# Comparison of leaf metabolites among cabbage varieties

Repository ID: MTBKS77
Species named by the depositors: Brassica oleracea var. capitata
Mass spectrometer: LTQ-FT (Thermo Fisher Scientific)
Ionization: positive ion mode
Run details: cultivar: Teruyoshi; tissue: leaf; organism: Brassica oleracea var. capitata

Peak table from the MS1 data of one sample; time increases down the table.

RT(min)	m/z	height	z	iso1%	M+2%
41.66	1140.588	7.5e3	-	-	-
41.69	608.267	9.5e3	-	-	-
41.69	343.266	7.6e3	-	-	-
41.69	811.440	7.1e3	-	-	-
41.72	309.997	2.3e4	-	-	-
41.75	1101.766	8.9e3	-	-	-
41.75	235.164	7.5e3	-	-	-
41.78	612.289	1.2e4	-	-	-
41.78	726.377	1.0e4	-	-	-
41.78	223.534	1.0e4	-	-	-
41.81	496.333	1.8e4	-	-	-
41.81	779.527	1.6e4	-	-	-
41.81	496.347	1.4e4	-	-	-
41.81	717.470	1.3e4	-	-	-
41.81	469.338	7.9e3	-	-	-
41.81	611.263	6.6e3	-	-	-
41.84	382.029	2.7e4	-	-	-
41.84	339.345	2.6e4	-	-	-
41.84	463.130	2.1e4	-	-	-
41.87	381.035	3.6e4	-	-	-
41.87	376.021	1.2e4	-	-	-
41.87	551.329	7.2e3	-	-	-
41.87	223.527	4.9e3	-	-	-
41.90	341.250	1.3e4	-	-	-
41.93	610.306	1.1e4	-	-	-
41.93	778.473	5.3e3	-	-	-
41.96	223.530	1.2e4	-	-	-
41.96	1102.622	1.1e4	-	-	-
41.99	810.954	1.4e4	-	-	-
41.99	377.046	1.0e4	-	-	-
41.99	389.111	8.8e3	-	-	-
42.05	818.412	2.3e4	-	-	-
42.05	480.157	1.3e4	-	-	-
42.05	583.414	1.2e4	-	-	-
42.05	541.274	9.5e3	-	-	-
42.08	551.351	3.7e4	-	-	-
42.08	541.615	1.1e4	-	-	-
42.08	315.093	1.1e4	-	-	-
42.08	224.186	1.1e4	-	-	-
42.08	379.044	1.0e4	-	-	-
42.12	266.232	2.9e4	-	-	-
42.12	198.185	1.1e4	-	-	-
42.12	855.502	6.3e3	-	-	-
42.15	545.943	1.2e4	-	-	-
42.18	1121.731	1.6e4	-	-	-
42.18	1124.722	1.5e4	-	-	-
42.21	541.281	3.3e4	-	-	-
42.21	376.022	1.0e4	-	-	-
42.21	640.286	7.5e3	-	-	-
42.24	383.367	1.7e4	-	-	-
42.27	470.357	2.9e4	-	-	-
42.27	728.366	1.5e4	-	-	-
42.27	540.928	1.2e4	-	-	-
42.27	359.752	1.1e4	-	-	-
42.30	309.997	1.6e4	-	-	-
42.30	235.173	1.0e4	-	-	-
42.30	1118.765	9.7e3	-	-	-
42.34	382.029	2.8e4	-	-	-
42.34	522.355	2.3e4	-	-	-
42.34	726.390	9.4e3	-	-	-
42.34	811.879	7.1e3	-	-	-
42.37	480.293	6.6e3	-	-	-
42.40	610.274	2.3e4	-	-	-
42.40	249.206	1.5e4	-	-	-
42.40	612.289	9.1e3	-	-	-
42.43	308.000	2.8e4	-	-	-
42.43	345.282	1.5e4	-	-	-
42.43	540.593	1.3e4	-	-	-
42.43	1124.754	9.6e3	-	-	-
42.43	381.027	6.7e3	-	-	-
42.46	1495.796	1.7e4	-	-	-
42.46	579.269	8.3e3	-	-	-
42.49	339.345	1.9e4	-	-	-
42.52	309.997	2.4e4	-	-	-
42.52	537.149	8.1e3	-	-	-
42.52	1139.573	7.6e3	-	-	-
42.52	1125.605	7.5e3	-	-	-
42.52	378.016	7.4e3	-	-	-
42.55	540.604	1.7e4	-	-	-
42.55	810.453	1.0e4	-	-	-
42.59	266.232	3.1e4	-	-	-
42.59	382.029	2.7e4	-	-	-
42.59	308.000	2.3e4	-	-	-
42.59	539.614	1.2e4	-	-	-
42.59	552.354	8.8e3	-	-	-
42.62	249.206	1.4e4	-	-	-
42.62	696.467	1.1e4	-	-	-
42.62	812.420	1.1e4	-	-	-
42.65	739.454	9.7e3	-	-	-
42.68	551.351	3.2e4	-	-	-
42.68	339.345	2.0e4	-	-	-
42.68	359.749	1.3e4	-	-	-
42.68	610.210	1.0e4	-	-	-
42.71	345.281	1.1e4	-	-	-
42.74	309.997	2.4e4	-	-	-
42.77	377.038	2.5e4	-	-	-
42.80	495.114	1.5e4	-	-	-
42.80	707.463	1.4e4	-	-	-
42.80	253.086	1.3e4	-	-	-
42.80	555.174	1.3e4	-	-	-
42.80	767.486	1.1e4	-	-	-
42.84	1121.730	1.7e4	-	-	-
42.84	383.367	1.6e4	-	-	-
42.87	308.000	2.2e4	-	-	-
42.87	376.022	9.8e3	-	-	-
42.87	556.172	9.0e3	-	-	-
42.87	389.111	8.4e3	-	-	-
42.90	712.491	1.0e4	-	-	-
42.93	726.390	1.1e4	-	-	-
42.96	741.470	5.6e3	-	-	-
43.03	382.029	2.3e4	-	-	-
43.06	378.018	8.9e3	-	-	-
43.06	376.020	7.9e3	-	-	-
43.09	610.274	1.7e4	-	-	-
43.09	932.631	1.2e4	-	-	-
43.09	612.207	8.8e3	-	-	-
43.12	380.038	1.8e4	-	-	-
43.12	545.943	1.2e4	-	-	-
43.15	249.206	1.9e4	-	-	-
43.15	609.236	9.7e3	-	-	-
43.15	779.526	9.5e3	-	-	-
43.15	359.755	9.3e3	-	-	-
43.22	551.351	3.6e4	-	-	-
43.25	308.000	3.0e4	-	-	-
43.25	463.130	2.6e4	-	-	-
43.29	327.271	2.7e4	-	-	-
43.29	382.029	2.7e4	-	-	-
43.32	266.232	3.1e4	-	-	-
43.32	726.345	1.7e4	1	71	-
43.32	621.271	1.2e4	-	-	-
43.32	610.209	7.5e3	-	-	-
43.35	338.341	2.8e4	-	-	-
43.35	235.185	9.5e3	-	-	-
43.35	540.938	7.5e3	-	-	-
43.38	647.391	1.3e4	-	-	-
43.38	696.468	1.2e4	-	-	-
43.38	780.543	1.0e4	-	-	-
43.38	626.278	8.0e3	-	-	-
43.38	1139.695	8.0e3	-	-	-
43.42	470.341	6.0e3	-	-	-
43.48	540.604	1.1e4	-	-	-
43.48	702.213	8.1e3	-	-	-
43.52	359.746	1.1e4	-	-	-
43.55	541.281	3.0e4	-	-	-
43.55	309.997	2.1e4	-	-	-
43.55	541.614	1.2e4	-	-	-
43.58	308.000	2.6e4	-	-	-
43.58	480.157	1.9e4	-	-	-
43.58	223.527	1.2e4	-	-	-
43.58	1125.614	9.8e3	-	-	-
43.58	381.041	7.7e3	-	-	-
43.58	338.333	5.4e3	-	-	-
43.62	338.341	2.1e4	-	-	-
43.62	345.281	1.7e4	-	-	-
43.62	383.367	1.4e4	-	-	-
43.62	311.994	1.1e4	-	-	-
43.62	726.391	7.5e3	-	-	-
43.62	381.028	5.3e3	-	-	-
43.65	610.274	1.9e4	-	-	-
43.65	389.111	7.7e3	-	-	-
43.68	143.118	6.5e3	-	-	-
43.72	382.029	3.0e4	-	-	-
43.72	811.902	1.1e4	-	-	-
43.72	1118.763	9.6e3	-	-	-
43.72	391.284	7.6e3	-	-	-
43.72	710.476	6.0e3	-	-	-
43.75	269.809	1.0e4	-	-	-
43.78	266.232	2.8e4	-	-	-
43.78	551.351	2.8e4	-	-	-
43.78	932.631	2.1e4	-	-	-
43.78	1495.784	1.4e4	-	-	-
43.78	540.622	1.1e4	-	-	-
43.78	379.046	8.7e3	-	-	-
43.85	741.469	1.2e4	-	-	-
43.85	376.022	9.8e3	-	-	-
43.85	198.185	5.9e3	-	-	-
43.91	308.000	2.8e4	-	-	-
43.91	694.451	1.5e4	-	-	-
43.91	726.377	1.4e4	-	-	-
43.98	712.491	1.2e4	-	-	-
43.98	235.186	9.4e3	-	-	-
43.98	810.453	8.7e3	-	-	-
43.98	224.185	8.5e3	-	-	-
44.01	811.440	8.3e3	-	-	-
44.04	382.029	2.8e4	-	-	-
44.04	327.271	2.0e4	-	-	-
44.08	345.281	1.5e4	-	-	-
44.08	591.498	1.3e4	-	-	-
44.08	811.903	1.1e4	-	-	-
44.08	391.284	8.3e3	-	-	-
44.11	726.345	2.4e4	-	-	-
44.11	695.464	2.4e4	1	43	-
44.11	1102.767	5.5e3	-	-	-
44.14	383.367	1.4e4	-	-	-
44.14	539.631	1.3e4	-	-	-
44.14	1139.568	9.1e3	-	-	-
44.14	266.227	6.5e3	-	-	-
44.21	308.000	2.8e4	-	-	-
44.21	266.232	2.7e4	-	-	-
44.21	382.029	2.7e4	-	-	-
44.24	541.281	2.8e4	-	-	-
44.24	327.271	1.9e4	-	-	-
44.24	540.604	1.8e4	-	-	-
44.24	539.620	1.5e4	-	-	-
44.24	223.529	1.1e4	-	-	-
44.24	378.016	7.8e3	-	-	-
44.24	341.250	7.5e3	-	-	-
44.28	707.464	1.4e4	-	-	-
44.28	540.958	5.6e3	-	-	-
44.31	1118.764	1.0e4	-	-	-
44.31	754.538	9.2e3	-	-	-
44.31	267.236	6.8e3	-	-	-
44.38	309.998	2.0e4	-	-	-
44.38	933.633	1.1e4	-	-	-
44.38	1118.654	1.0e4	-	-	-
44.38	378.048	8.4e3	-	-	-
44.41	556.173	1.4e4	-	-	-
44.41	389.111	7.5e3	-	-	-
44.41	613.496	5.1e3	-	-	-
44.44	463.130	2.5e4	-	-	-
44.44	308.000	2.1e4	-	-	-
44.44	327.271	2.0e4	-	-	-
44.47	309.997	2.1e4	-	-	-
44.47	1121.729	1.0e4	-	-	-
44.47	643.587	8.8e3	-	-	-
44.47	540.928	8.2e3	-	-	-
44.51	383.367	1.4e4	-	-	-
44.51	1139.695	8.5e3	1	74	-
44.51	811.878	8.1e3	-	-	-
44.51	612.289	7.1e3	-	-	-
44.54	382.029	2.8e4	-	-	-
44.54	718.546	2.1e4	1	65	-
44.57	380.038	2.1e4	-	-	-
44.60	610.305	1.0e4	-	-	-
44.60	613.472	9.6e3	-	-	-
44.60	469.347	7.8e3	-	-	-
44.67	1123.716	3.0e4	-	-	-
44.67	378.018	1.1e4	-	-	-
44.67	359.754	1.1e4	-	-	-
44.67	1139.585	8.5e3	1	87	-
44.70	693.449	2.8e4	-	-	-
44.70	541.281	2.6e4	-	-	-
44.70	954.557	2.2e4	1	48	-
44.70	782.569	1.9e4	-	-	-
44.70	591.497	9.6e3	-	-	-
44.70	810.453	9.5e3	2	76	-
44.70	1105.666	8.3e3	-	-	-
44.73	266.232	2.8e4	-	-	-
44.73	382.029	2.6e4	-	-	-
44.73	376.021	1.3e4	-	-	-
44.73	981.469	5.7e3	-	-	-
44.77	629.192	1.3e4	-	-	-
44.77	776.499	7.8e3	-	-	-
44.77	693.418	5.3e3	-	-	-
44.80	308.000	2.6e4	-	-	-
44.80	938.593	1.6e4	-	-	-
44.80	249.206	1.5e4	-	-	-
44.80	959.569	1.4e4	-	-	-
44.80	615.489	1.3e4	-	-	-
44.80	1104.707	1.1e4	-	-	-
44.80	613.504	6.1e3	-	-	-
44.83	775.536	3.7e4	-	-	-
44.83	380.038	2.2e4	-	-	-
44.83	382.035	8.1e3	-	-	-
44.83	810.341	6.3e3	-	-	-
44.87	309.997	2.0e4	-	-	-
44.87	726.376	1.9e4	-	-	-
44.87	778.501	4.6e3	-	-	-
44.90	1124.722	2.1e4	-	-	-
44.90	613.459	1.2e4	-	-	-
44.90	223.529	1.1e4	-	-	-
44.90	954.645	7.5e3	-	-	-
44.93	614.486	3.6e4	-	-	-
44.93	776.539	1.9e4	-	-	-
44.93	541.616	1.2e4	-	-	-
44.96	937.589	2.4e4	-	-	-
44.96	960.573	1.3e4	-	-	-
44.96	539.619	1.1e4	-	-	-
44.96	775.519	9.9e3	-	-	-
44.96	756.516	9.2e3	-	-	-
45.00	1139.570	1.0e4	-	-	-
45.00	683.464	1.0e4	-	-	-
45.03	726.345	2.6e4	-	-	-
45.03	341.250	7.1e3	-	-	-
45.06	613.494	8.3e3	-	-	-
45.06	253.086	7.7e3	-	-	-
45.06	382.038	6.8e3	-	-	-
45.10	308.000	3.0e4	-	-	-
45.10	249.206	1.4e4	-	-	-
45.10	707.464	1.2e4	-	-	-
45.10	757.521	7.1e3	-	-	-
45.13	382.029	2.4e4	-	-	-
45.13	1125.725	9.4e3	-	-	-
45.13	775.498	7.6e3	-	-	-
45.13	716.457	7.0e3	-	-	-
45.16	327.271	2.3e4	-	-	-
45.16	741.470	1.1e4	-	-	-
45.16	389.112	7.3e3	-	-	-
45.20	463.130	2.7e4	-	-	-
45.20	1102.617	1.0e4	-	-	-
45.20	376.022	8.7e3	-	-	-
45.23	378.018	8.5e3	-	-	-
45.26	308.000	2.8e4	-	-	-
45.26	391.284	9.8e3	-	-	-
45.30	266.232	2.6e4	-	-	-
45.30	717.470	1.1e4	-	-	-
45.30	779.542	9.7e3	-	-	-
45.30	609.237	9.6e3	-	-	-
45.33	382.029	2.7e4	-	-	-
45.33	494.324	1.9e4	-	-	-
45.33	717.537	7.5e3	-	-	-
45.36	1125.608	1.3e4	-	-	-
45.36	235.165	1.3e4	-	-	-
45.36	378.049	8.7e3	-	-	-
45.36	1104.704	8.0e3	-	-	-
45.39	1123.537	1.1e4	-	-	-
45.43	223.525	1.2e4	-	-	-
45.46	694.452	1.4e4	-	-	-
45.46	1122.734	7.0e3	-	-	-
45.49	327.271	2.3e4	-	-	-
45.52	1495.792	2.0e4	-	-	-
45.52	376.051	6.5e3	-	-	-
45.59	379.047	5.4e3	-	-	-
45.65	463.130	2.2e4	-	-	-
45.65	309.997	2.2e4	-	-	-
45.65	1139.695	9.8e3	-	-	-
45.65	253.086	7.8e3	-	-	-
45.65	810.956	6.5e3	-	-	-
45.69	740.522	2.6e4	-	-	-
45.69	545.943	1.5e4	-	-	-
45.69	718.574	1.3e4	-	-	-
45.69	1125.726	1.1e4	-	-	-
45.69	311.995	9.8e3	-	-	-
45.69	981.978	6.5e3	-	-	-
45.72	308.000	3.2e4	-	-	-
45.72	266.232	2.3e4	-	-	-
45.72	1118.655	1.2e4	-	-	-
45.72	377.048	8.4e3	-	-	-
45.72	1140.575	6.8e3	-	-	-
45.72	727.395	5.6e3	-	-	-
45.75	716.534	1.7e4	-	-	-
45.75	1125.756	7.1e3	-	-	-
45.78	469.353	3.5e4	-	-	-
45.82	716.553	1.7e4	-	-	-
45.82	640.286	7.9e3	-	-	-
45.85	309.997	2.4e4	-	-	-
45.85	1118.646	1.9e4	-	-	-
45.85	739.453	9.6e3	-	-	-
45.88	327.271	2.4e4	-	-	-
45.88	1101.768	9.0e3	-	-	-
45.91	541.281	3.3e4	-	-	-
45.91	1124.722	2.6e4	-	-	-
45.91	249.206	1.4e4	-	-	-
45.91	378.018	1.1e4	-	-	-
45.91	741.470	7.3e3	-	-	-
45.94	540.928	1.3e4	-	-	-
45.94	756.539	1.1e4	-	-	-
45.94	554.157	6.8e3	-	-	-
45.94	811.876	6.8e3	-	-	-
45.98	1139.728	6.4e3	-	-	-
46.01	811.902	1.5e4	-	-	-
46.01	707.464	1.2e4	-	-	-
46.01	1118.793	7.2e3	-	-	-
46.04	609.239	1.1e4	-	-	-
46.04	540.957	5.0e3	-	-	-
46.07	757.558	3.4e4	1	36	-
46.07	308.000	3.2e4	-	-	-
46.07	327.271	2.4e4	-	-	-
46.07	612.289	1.1e4	-	-	-
46.07	727.380	8.3e3	-	-	-
46.07	740.486	5.2e3	-	-	-
46.11	464.131	7.7e3	-	-	-
46.14	480.157	1.5e4	-	-	-
46.14	756.517	1.0e4	-	-	-
46.14	617.514	8.0e3	-	-	-
46.17	380.037	2.6e4	-	-	-
46.17	266.232	2.5e4	-	-	-
46.17	1219.779	1.5e4	-	-	-
46.17	741.526	1.1e4	-	-	-
46.17	381.025	5.0e3	-	-	-
46.20	536.371	2.0e4	-	-	-
46.20	545.944	1.0e4	-	-	-
46.20	1140.574	8.5e3	-	-	-
46.20	696.467	7.6e3	-	-	-
46.20	741.471	6.0e3	-	-	-
46.23	683.465	1.6e4	-	-	-
46.23	378.018	1.3e4	-	-	-
46.23	377.047	1.3e4	-	-	-
46.23	389.111	1.2e4	-	-	-
46.23	981.976	1.2e4	-	-	-
46.26	718.547	1.3e4	-	-	-
46.26	1123.533	1.3e4	-	-	-
46.26	391.284	1.1e4	-	-	-
46.26	810.453	8.6e3	-	-	-
46.29	382.029	3.1e4	-	-	-
46.29	1101.633	1.2e4	-	-	-
46.32	565.351	5.9e3	-	-	-
46.35	1118.763	1.3e4	1	65	-
46.41	1123.716	3.7e4	-	-	-
46.41	1104.708	1.0e4	-	-	-
